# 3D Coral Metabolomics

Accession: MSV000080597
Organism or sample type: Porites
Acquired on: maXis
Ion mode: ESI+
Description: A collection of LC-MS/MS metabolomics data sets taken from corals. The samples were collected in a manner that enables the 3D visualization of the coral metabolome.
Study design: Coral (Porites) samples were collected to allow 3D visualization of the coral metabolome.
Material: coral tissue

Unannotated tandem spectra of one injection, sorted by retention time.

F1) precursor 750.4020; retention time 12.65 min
175.126|1399; 185.130|1173; 206.910|1357; 216.012|1132; 216.924|1954; 218.918|1132; 312.882|1317; 339.113|1173; 346.788|1399; 352.897|3044;
358.851|1522; 397.154|1399; 510.428|1317; 510.562|3188; 511.555|1914; 533.424|1399; 622.358|1214; 691.403|1605; 709.376|10000; 710.380|3127;
711.381|3848; 712.379|2366

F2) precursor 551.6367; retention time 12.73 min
80.954|5664; 87.981|6549; 133.089|6283; 138.911|5575; 147.015|9735; 162.994|9204; 176.066|10000; 183.032|4867; 195.976|5575; 196.862|5133;
204.974|4956; 233.026|4867; 241.038|6106; 244.124|5487; 275.134|6283; 292.948|5664; 298.350|5752; 317.166|6106; 338.156|5487; 362.791|5929;
549.294|4956; 550.119|5133

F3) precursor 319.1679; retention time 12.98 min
82.945|1434; 107.058|873; 157.063|811; 161.110|1227; 171.103|1434; 184.083|1372; 189.106|956; 210.804|894; 211.113|936; 213.116|4387;
214.133|831; 227.021|1164; 235.107|748; 236.126|1434; 237.115|3618; 253.085|728; 261.119|936; 263.126|1060; 275.122|1414; 278.145|1726;
303.151|1060; 319.168|10000

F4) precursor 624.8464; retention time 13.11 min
164.918|1434; 175.956|1696; 199.139|1326; 200.953|1305; 216.926|5132; 218.922|1587; 226.953|10000; 284.914|1891; 294.944|1326; 342.880|2305;
352.896|2695; 354.896|2087; 373.093|1283; 413.276|1305; 420.885|1804; 426.817|1500; 433.402|1870; 470.814|1587; 495.347|1652; 508.396|1782;
509.360|1740; 513.359|1631

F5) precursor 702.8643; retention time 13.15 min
75.023|1236; 90.976|1305; 131.075|1282; 216.926|1075; 218.922|1213; 226.953|10000; 294.941|1396; 295.946|1099; 306.923|1282; 342.861|1327;
362.924|2402; 374.118|1075; 383.956|1510; 384.852|1167; 390.193|1190; 392.057|1305; 414.857|1167; 424.856|1190; 430.839|1350; 436.867|1350;
532.778|1099; 644.703|1465

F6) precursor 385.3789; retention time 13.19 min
125.871|1473; 147.082|1598; 162.102|975; 179.108|1017; 192.141|975; 197.200|1038; 205.130|1307; 220.214|892; 236.880|892; 249.147|1017;
256.149|934; 275.154|872; 316.176|996; 322.063|913; 322.277|1017; 324.326|10000; 324.386|1349; 325.335|4690; 326.840|913; 327.145|1017;
342.144|1411; 343.185|955

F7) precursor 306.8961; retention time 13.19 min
83.066|921; 91.052|955; 124.089|905; 125.094|1139; 165.115|972; 178.877|888; 190.094|938; 200.145|955; 203.128|972; 206.094|1156;
206.117|1072; 207.126|10000; 208.125|1039; 211.092|1122; 262.886|938; 266.130|1172; 268.882|988; 280.129|1005; 290.080|921; 292.115|1356;
305.152|888; 305.310|1240
